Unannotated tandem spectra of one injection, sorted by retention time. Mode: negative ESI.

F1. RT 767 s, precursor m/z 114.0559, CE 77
mz 66.035 intensity 2
mz 68.995 intensity 1
mz 85.029 intensity 1
mz 86.025 intensity 1
mz 112.040 intensity 1
mz 114.056 intensity 100

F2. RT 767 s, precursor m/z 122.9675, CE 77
mz 56.995 intensity 58
mz 59.985 intensity 100
mz 79.957 intensity 13
mz 81.022 intensity 1
mz 93.046 intensity 2
mz 94.030 intensity 2
mz 94.981 intensity 3
mz 96.046 intensity 1
mz 109.017 intensity 3
mz 114.965 intensity 2
mz 122.967 intensity 5

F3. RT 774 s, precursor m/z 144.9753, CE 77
mz 56.995 intensity 100
mz 60.993 intensity 31
mz 71.011 intensity 2
mz 73.040 intensity 3
mz 79.957 intensity 3
mz 88.040 intensity 12
mz 92.062 intensity 1
mz 92.067 intensity 2
mz 99.926 intensity 43
mz 100.926 intensity 7
mz 100.985 intensity 9
mz 101.060 intensity 1
mz 101.072 intensity 2
mz 101.924 intensity 2
mz 102.056 intensity 2

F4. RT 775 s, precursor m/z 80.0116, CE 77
mz 63.962 intensity 100
mz 65.014 intensity 73
mz 67.094 intensity 59

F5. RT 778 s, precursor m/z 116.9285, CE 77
mz 60.993 intensity 1
mz 99.926 intensity 82
mz 100.926 intensity 10
mz 116.928 intensity 100

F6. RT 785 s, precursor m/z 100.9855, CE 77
mz 56.995 intensity 100
mz 60.993 intensity 70
mz 61.996 intensity 1
mz 71.011 intensity 2
mz 100.986 intensity 1

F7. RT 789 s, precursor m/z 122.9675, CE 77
mz 56.995 intensity 55
mz 59.985 intensity 100
mz 60.988 intensity 1
mz 60.993 intensity 2
mz 79.957 intensity 8
mz 80.038 intensity 1
mz 81.022 intensity 1
mz 92.065 intensity 1
mz 94.030 intensity 2
mz 94.981 intensity 2
mz 96.046 intensity 1
mz 107.049 intensity 2
mz 109.017 intensity 3
mz 114.965 intensity 2
mz 122.967 intensity 4

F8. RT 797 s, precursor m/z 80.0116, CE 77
mz 51.052 intensity 43
mz 63.962 intensity 100

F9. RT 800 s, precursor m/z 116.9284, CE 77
mz 99.926 intensity 82
mz 100.926 intensity 11
mz 116.928 intensity 100

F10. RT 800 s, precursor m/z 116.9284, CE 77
mz 99.926 intensity 86
mz 100.926 intensity 13
mz 101.924 intensity 4
mz 116.928 intensity 100

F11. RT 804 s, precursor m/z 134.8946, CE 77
mz 71.014 intensity 1
mz 72.993 intensity 1
mz 75.008 intensity 6
mz 87.009 intensity 1
mz 94.980 intensity 1
mz 97.931 intensity 1
mz 99.926 intensity 27
mz 100.926 intensity 3
mz 134.895 intensity 100

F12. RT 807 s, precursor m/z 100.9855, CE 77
mz 56.995 intensity 100
mz 60.993 intensity 66
mz 71.011 intensity 2
mz 100.985 intensity 1

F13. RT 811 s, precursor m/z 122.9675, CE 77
mz 56.995 intensity 38
mz 59.985 intensity 71
mz 60.993 intensity 2
mz 67.030 intensity 3
mz 79.957 intensity 5
mz 80.038 intensity 69
mz 81.022 intensity 1
mz 81.035 intensity 1
mz 81.041 intensity 4
mz 81.046 intensity 3
mz 82.017 intensity 7
mz 92.067 intensity 1
mz 93.046 intensity 2
mz 94.030 intensity 2
mz 94.981 intensity 2
mz 95.025 intensity 2
mz 95.061 intensity 3
mz 96.045 intensity 2
mz 100.986 intensity 1
mz 106.041 intensity 8
mz 107.049 intensity 100
mz 108.046 intensity 1
mz 108.052 intensity 7
mz 109.017 intensity 4
mz 112.028 intensity 8
mz 114.965 intensity 1
mz 122.967 intensity 3

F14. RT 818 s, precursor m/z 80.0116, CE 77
mz 63.962 intensity 100

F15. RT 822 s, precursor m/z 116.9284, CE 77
mz 99.926 intensity 82
mz 100.926 intensity 10
mz 116.928 intensity 100

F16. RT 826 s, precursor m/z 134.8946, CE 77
mz 75.009 intensity 1
mz 90.971 intensity 1
mz 97.931 intensity 1
mz 99.926 intensity 28
mz 100.926 intensity 3
mz 134.895 intensity 100

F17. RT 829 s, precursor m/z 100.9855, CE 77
mz 56.995 intensity 100
mz 60.993 intensity 67
mz 71.011 intensity 1
mz 73.029 intensity 2

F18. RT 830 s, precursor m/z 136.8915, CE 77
mz 66.035 intensity 16
mz 94.030 intensity 100
mz 99.926 intensity 4
mz 100.926 intensity 1
mz 136.892 intensity 13

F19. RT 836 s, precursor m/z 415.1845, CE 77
mz 67.030 intensity 67
mz 71.014 intensity 79
mz 79.957 intensity 70
mz 80.965 intensity 77
mz 85.029 intensity 45
mz 94.030 intensity 45
mz 96.009 intensity 53
mz 98.025 intensity 59
mz 108.046 intensity 50
mz 110.025 intensity 46
mz 110.036 intensity 47
mz 112.052 intensity 51
mz 114.056 intensity 69
mz 124.040 intensity 67
mz 124.052 intensity 44
mz 128.035 intensity 58
mz 131.083 intensity 44
mz 136.040 intensity 74
mz 136.052 intensity 65
mz 145.098 intensity 45
mz 148.040 intensity 47
mz 154.062 intensity 51
mz 166.051 intensity 85
mz 184.073 intensity 55
mz 202.084 intensity 44
mz 210.089 intensity 100
mz 299.137 intensity 84
mz 415.182 intensity 55

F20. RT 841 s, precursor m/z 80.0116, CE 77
mz 60.993 intensity 80
mz 63.962 intensity 100

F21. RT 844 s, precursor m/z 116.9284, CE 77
mz 60.993 intensity 1
mz 99.926 intensity 82
mz 100.926 intensity 10
mz 116.928 intensity 100

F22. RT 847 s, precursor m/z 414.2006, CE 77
mz 59.013 intensity 50
mz 67.030 intensity 94
mz 71.014 intensity 98
mz 79.957 intensity 79
mz 80.965 intensity 100
mz 82.030 intensity 44
mz 85.029 intensity 58
mz 94.030 intensity 44
mz 96.009 intensity 85
mz 98.025 intensity 50
mz 108.045 intensity 65
mz 110.025 intensity 58
mz 112.052 intensity 84
mz 113.036 intensity 60
mz 114.056 intensity 72
mz 116.928 intensity 57
mz 124.040 intensity 94
mz 128.035 intensity 56
mz 136.040 intensity 87
mz 148.040 intensity 63
mz 154.062 intensity 85
mz 166.051 intensity 52
mz 185.057 intensity 44
mz 202.083 intensity 77
mz 210.088 intensity 55
mz 228.136 intensity 65
mz 355.151 intensity 60
mz 414.200 intensity 48

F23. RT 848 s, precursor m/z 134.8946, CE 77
mz 75.008 intensity 1
mz 97.931 intensity 1
mz 99.926 intensity 29
mz 100.926 intensity 4
mz 134.895 intensity 100

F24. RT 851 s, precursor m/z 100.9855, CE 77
mz 56.995 intensity 100
mz 59.013 intensity 1
mz 60.993 intensity 70
mz 73.029 intensity 4
mz 100.986 intensity 2

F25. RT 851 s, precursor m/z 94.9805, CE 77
mz 59.967 intensity 2
mz 75.962 intensity 4
mz 76.970 intensity 100
mz 77.969 intensity 6
mz 94.980 intensity 67

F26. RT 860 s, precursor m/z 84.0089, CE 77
mz 57.034 intensity 7
mz 66.959 intensity 100
mz 68.956 intensity 46
mz 82.106 intensity 8

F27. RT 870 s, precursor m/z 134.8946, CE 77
mz 75.008 intensity 1
mz 92.025 intensity 1
mz 99.926 intensity 27
mz 100.926 intensity 3
mz 134.895 intensity 100

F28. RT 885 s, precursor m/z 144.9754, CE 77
mz 85.029 intensity 1
mz 102.056 intensity 100
mz 128.035 intensity 41

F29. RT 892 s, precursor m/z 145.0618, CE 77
mz 84.045 intensity 1
mz 85.029 intensity 1
mz 102.056 intensity 100
mz 128.035 intensity 38

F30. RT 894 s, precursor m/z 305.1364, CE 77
mz 67.030 intensity 2
mz 71.014 intensity 1
mz 73.029 intensity 1
mz 78.959 intensity 100
mz 79.957 intensity 1
mz 80.965 intensity 1
mz 87.009 intensity 2
mz 94.030 intensity 3
mz 96.045 intensity 1
mz 96.969 intensity 23
mz 108.045 intensity 3
mz 110.036 intensity 9
mz 123.033 intensity 1
mz 130.087 intensity 1
mz 136.040 intensity 3
mz 138.056 intensity 3
mz 145.098 intensity 1
mz 159.114 intensity 1
mz 164.035 intensity 2
mz 166.051 intensity 5
mz 176.996 intensity 3
mz 178.051 intensity 1
mz 195.006 intensity 6
mz 203.104 intensity 5
mz 226.072 intensity 2

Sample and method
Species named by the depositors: Mus musculus
MS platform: Thermo Q Exactive Orbitrap
Preparation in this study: Stool homogenized in 50% acetonitrile, extracted with cold methanol containing labelled internal standards; 10 uL injected on HILIC (ZIC-pHILIC) LC-MS, Q Exactive Orbitrap, full scan with polarity switching, 85-1275 m/z; IDEOM processing.
Sample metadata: chromatography: HILIC; Merck SeQuant ZIC-pHILIC (150 x 2.1mm,5um); material: Feces
Dataset: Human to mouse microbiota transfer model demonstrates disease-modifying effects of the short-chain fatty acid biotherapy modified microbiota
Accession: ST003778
